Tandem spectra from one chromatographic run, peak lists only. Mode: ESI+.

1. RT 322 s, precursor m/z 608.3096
1) 103.0530/13
2) 110.0725/100
3) 120.0834/16
4) 129.1037/72
5) 136.0762/50
6) 156.0794/58
7) 159.0909/24
8) 173.1293/27
9) 194.0905/13
10) 195.0790/19
11) 201.1234/23
12) 213.0856/47
13) 215.1427/22
14) 216.0967/13
15) 227.1732/14
16) 232.1069/13
17) 243.1331/19
18) 249.0975/22
19) 267.1100/33
20) 271.1065/28
21) 293.0887/18
22) 300.1653/13
23) 302.1741/14
24) 310.1192/15
25) 328.1257/33
26) 330.1670/23
27) 402.2339/16
28) 439.1608/17
29) 457.1720/35
30) 467.2300/19
31) 468.2292/14
32) 493.2772/15
33) 568.2820/16
34) 580.2841/13
35) 596.2719/27
36) 608.3057/13

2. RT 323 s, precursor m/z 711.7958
1) 102.0557/12
2) 104.0541/7
3) 110.0708/17
4) 112.0417/8
5) 120.0819/53
6) 129.1033/100
7) 130.0507/8
8) 130.1046/7
9) 136.0768/20
10) 155.0834/9
11) 159.0934/20
12) 173.0925/8
13) 173.1266/11
14) 185.0954/6
15) 186.1249/10
16) 187.1451/7
17) 198.1236/7
18) 199.1088/9
19) 200.1401/8
20) 201.1268/13
21) 209.0941/6
22) 215.1387/7
23) 216.0999/7
24) 217.0843/7
25) 228.1345/8
26) 233.1658/10
27) 235.1100/8
28) 240.0991/19
29) 240.1371/9
30) 249.1253/7
31) 257.1988/7
32) 259.0972/6
33) 260.1075/9
34) 300.1215/6
35) 304.1158/7
36) 358.1545/12

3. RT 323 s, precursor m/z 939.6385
1) 104.0532/23
2) 110.0726/19
3) 120.0818/22
4) 129.1042/61
5) 136.0768/39
6) 139.0873/24
7) 143.1197/23
8) 149.0738/20
9) 173.1335/24
10) 187.1436/52
11) 199.1089/21
12) 200.1409/20
13) 201.1234/39
14) 215.1431/29
15) 227.1054/40
16) 240.0938/24
17) 242.1534/34
18) 243.0827/19
19) 243.1367/40
20) 258.1109/34
21) 260.1074/100
22) 261.1624/18
23) 299.1842/19
24) 302.1278/19
25) 304.1137/23
26) 326.1707/18
27) 344.1842/22
28) 357.1819/20
29) 373.1935/38
30) 395.1931/21
31) 400.2568/23
32) 458.2238/18
33) 540.3065/21
34) 669.4196/22
35) 674.8981/19
36) 739.3784/19

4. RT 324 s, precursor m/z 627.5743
1) 110.0730/79
2) 120.0807/100
3) 129.1024/68
4) 156.0777/26
5) 171.0782/25
6) 175.1180/66
7) 183.1156/37
8) 187.1436/52
9) 189.0854/43
10) 200.1378/26
11) 201.1245/51
12) 202.0848/24
13) 206.1300/24
14) 217.0845/35
15) 228.1332/26
16) 229.1207/55
17) 230.1230/23
18) 233.1659/33
19) 235.1087/72
20) 258.1423/23
21) 261.1592/25
22) 263.1033/80
23) 267.1100/44
24) 285.1408/37
25) 299.1386/23
26) 312.1533/25
27) 330.1715/24
28) 381.1521/48
29) 403.2301/27
30) 409.1476/32
31) 477.2410/25
32) 528.2209/29
33) 587.8228/28
34) 604.3024/73
35) 613.3026/39
36) 624.0373/61

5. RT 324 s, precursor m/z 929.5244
1) 110.0707/63
2) 120.0827/30
3) 129.1029/100
4) 136.0738/22
5) 173.1273/41
6) 197.1278/23
7) 199.1102/20
8) 201.1236/42
9) 213.0907/20
10) 217.0855/30
11) 229.1236/20
12) 235.1166/20
13) 244.1317/28
14) 256.1264/21
15) 268.1705/30
16) 286.1817/31
17) 314.0992/31
18) 332.1104/21
19) 358.1714/35
20) 383.2279/52
21) 384.2284/20
22) 391.1595/20
23) 396.2245/19
24) 413.1713/26
25) 414.2320/36
26) 430.2137/24
27) 471.2535/26
28) 513.3060/27
29) 532.2167/27
30) 593.3211/50
31) 593.8275/46
32) 594.3270/21
33) 614.2996/19
34) 691.3879/20
35) 814.9647/22
36) 815.4675/28

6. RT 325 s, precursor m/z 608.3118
1) 115.0888/23
2) 120.0824/61
3) 129.1033/100
4) 130.0622/19
5) 132.1058/19
6) 136.0771/33
7) 143.0814/29
8) 143.1203/27
9) 156.0793/23
10) 159.0925/84
11) 160.0959/21
12) 169.1324/24
13) 170.0592/23
14) 193.0978/18
15) 195.0781/18
16) 199.0710/23
17) 201.1252/22
18) 215.1165/21
19) 215.1417/20
20) 226.1555/35
21) 231.1094/29
22) 243.1424/22
23) 249.1596/20
24) 269.1274/20
25) 271.1726/31
26) 287.1694/21
27) 288.1208/20
28) 295.1801/19
29) 312.1545/22
30) 339.2032/19
31) 402.2397/28
32) 403.2386/31
33) 413.2543/19
34) 415.1953/22
35) 488.2637/18
36) 501.3026/18

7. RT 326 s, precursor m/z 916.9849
1) 110.0730/10
2) 120.0808/16
3) 129.0677/8
4) 129.1030/58
5) 136.0759/29
6) 155.0790/8
7) 159.0872/11
8) 169.0979/10
9) 171.1511/9
10) 183.1129/12
11) 183.1502/9
12) 185.0918/12
13) 185.1648/70
14) 186.1267/14
15) 186.1687/9
16) 199.1093/21
17) 213.1599/100
18) 214.1636/16
19) 215.1414/14
20) 226.1159/13
21) 227.1045/40
22) 235.1436/21
23) 244.1304/9
24) 254.1487/10
25) 299.2074/8
26) 326.2478/20
27) 352.0165/8
28) 363.2012/9
29) 390.1687/9
30) 396.2238/9
31) 447.1934/9
32) 448.2569/10
33) 466.2365/13
34) 584.3069/8
35) 835.6736/9
36) 835.9324/12

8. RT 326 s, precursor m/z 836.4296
1) 101.0717/21
2) 110.0708/64
3) 120.0819/55
4) 129.1022/100
5) 130.0622/29
6) 136.0759/83
7) 159.0921/60
8) 169.0974/21
9) 169.1364/33
10) 171.1123/20
11) 173.1295/54
12) 175.1192/19
13) 183.1138/20
14) 185.1656/28
15) 186.1258/28
16) 201.1243/32
17) 203.0654/28
18) 215.1406/31
19) 229.1207/19
20) 230.1476/21
21) 239.1171/21
22) 240.1339/37
23) 242.1561/19
24) 249.1600/21
25) 258.1081/19
26) 262.1194/20
27) 286.1046/19
28) 312.1546/49
29) 381.1575/19
30) 467.2486/20
31) 494.2417/22
32) 537.3134/19
33) 582.3166/25
34) 604.3122/21
35) 732.4045/24
36) 836.4381/49

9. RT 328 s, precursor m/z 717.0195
1) 104.0530/28
2) 110.0717/52
3) 120.0806/100
4) 129.0666/30
5) 129.1005/87
6) 130.0630/21
7) 130.1038/26
8) 136.0755/51
9) 147.0754/27
10) 149.0715/32
11) 157.0992/28
12) 159.0888/37
13) 160.0770/35
14) 171.1115/37
15) 183.1087/21
16) 186.1225/21
17) 187.1469/29
18) 197.1269/32
19) 201.1231/27
20) 212.1020/25
21) 215.1351/45
22) 216.1363/30
23) 217.1356/21
24) 227.1060/21
25) 233.0938/24
26) 234.1065/23
27) 242.1489/30
28) 243.1356/23
29) 244.0895/38
30) 260.1054/29
31) 272.1549/22
32) 272.1753/27
33) 292.1598/21
34) 343.1600/24
35) 413.2180/22
36) 417.2134/25

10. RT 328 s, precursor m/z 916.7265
1) 110.0714/34
2) 120.0798/17
3) 129.0652/30
4) 129.1023/43
5) 130.0633/18
6) 136.0747/100
7) 155.0812/23
8) 155.1147/20
9) 157.0599/32
10) 159.0908/44
11) 167.0822/20
12) 169.1318/16
13) 173.1281/32
14) 183.1469/19
15) 185.1638/28
16) 197.1269/23
17) 201.1203/26
18) 213.1574/41
19) 215.1381/23
20) 217.1350/20
21) 226.1519/35
22) 227.1032/18
23) 235.1399/24
24) 240.1315/22
25) 241.0786/22
26) 256.1613/18
27) 292.1293/16
28) 397.1995/17
29) 404.2039/19
30) 417.1312/23
31) 581.8164/19
32) 593.3151/24
33) 622.0231/25
34) 634.8481/16
35) 690.3270/17
36) 819.4409/20

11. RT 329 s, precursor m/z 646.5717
1) 102.0544/11
2) 110.0711/58
3) 120.0800/60
4) 129.1019/22
5) 130.0855/20
6) 136.0750/100
7) 147.1114/26
8) 171.1113/13
9) 173.0917/13
10) 181.1007/19
11) 199.1058/13
12) 201.0859/13
13) 209.1021/21
14) 221.0917/11
15) 230.1476/10
16) 248.1112/19
17) 248.1583/53
18) 251.1142/10
19) 258.1065/16
20) 266.1231/34
21) 282.1427/18
22) 337.1604/13
23) 337.1951/27
24) 349.2047/15
25) 365.1909/27
26) 379.1831/18
27) 408.2346/14
28) 428.2477/12
29) 436.2286/14
30) 446.2578/57
31) 447.2610/14
32) 493.2483/20
33) 523.2233/14
34) 594.2963/12
35) 622.2902/34
36) 623.2935/14

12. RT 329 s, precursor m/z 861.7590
1) 110.0707/65
2) 111.0745/16
3) 120.0799/63
4) 129.1010/56
5) 130.0858/15
6) 136.0753/40
7) 147.1115/28
8) 157.0954/19
9) 171.1107/17
10) 181.1046/25
11) 185.0872/13
12) 199.1065/19
13) 209.1011/59
14) 230.1486/20
15) 248.1128/14
16) 248.1589/77
17) 249.1602/16
18) 266.1249/15
19) 282.1430/17
20) 300.1549/12
21) 337.1948/54
22) 349.2054/16
23) 359.1885/15
24) 365.1912/78
25) 366.1965/23
26) 408.2313/37
27) 428.2470/16
28) 436.2270/58
29) 437.2310/14
30) 446.2558/72
31) 447.2641/27
32) 593.3256/15
33) 622.2910/14
34) 785.7076/15
35) 786.0512/17
36) 861.7588/100

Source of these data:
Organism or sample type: Homo sapiens
MS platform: maXis
Material: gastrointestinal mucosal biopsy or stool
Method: aqueous extract, maXis
Data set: Human dataset
